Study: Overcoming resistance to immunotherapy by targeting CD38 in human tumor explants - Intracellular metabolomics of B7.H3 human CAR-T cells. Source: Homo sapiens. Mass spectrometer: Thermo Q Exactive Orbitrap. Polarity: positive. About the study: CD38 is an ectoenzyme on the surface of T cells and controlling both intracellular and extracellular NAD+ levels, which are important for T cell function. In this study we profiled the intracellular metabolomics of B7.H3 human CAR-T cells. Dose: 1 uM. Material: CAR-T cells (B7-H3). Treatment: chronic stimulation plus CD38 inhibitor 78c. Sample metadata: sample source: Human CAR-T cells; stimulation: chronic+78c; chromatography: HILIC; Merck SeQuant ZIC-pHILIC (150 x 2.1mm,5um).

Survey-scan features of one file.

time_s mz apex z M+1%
439 345.981 2.6e5 - -
440 112.087 1.1e6 - -
440 73.076 1.1e6 - -
440 157.097 5.0e5 - -
440 116.037 3.7e5 - -
440 180.077 3.1e5 - -
440 97.076 3.0e5 - -
440 294.133 2.6e5 - -
441 163.111 1.2e6 - -
441 154.098 6.7e5 - -
441 327.158 3.2e5 - -
441 161.056 2.9e5 - -
441 392.288 2.6e5 - -
441 151.098 2.5e5 - -
441 163.098 2.5e5 - -
443 121.088 2.2e6 - -
443 269.124 3.5e5 - -
443 123.089 3.2e5 - -
444 241.155 1.0e6 1 18
444 333.173 6.5e5 - -
444 74.072 3.8e5 - -
444 125.090 2.9e5 - -
444 120.078 2.6e5 - -
444 253.046 2.5e5 - -
445 122.088 1.7e6 - -
445 117.068 5.0e5 - -
445 160.097 3.2e5 - -
446 116.074 1.4e6 1 15
446 122.094 3.2e5 - -
446 296.149 2.8e5 - -
447 381.137 8.0e5 - -
447 378.154 6.9e5 - -
447 372.140 4.1e5 - -
447 376.135 2.7e5 - -
447 203.220 2.7e5 - -
448 211.072 1.9e6 1 8
448 384.153 1.8e6 1 11
448 278.077 1.3e6 - -
448 378.140 7.1e5 - -
448 324.092 3.0e5 - -
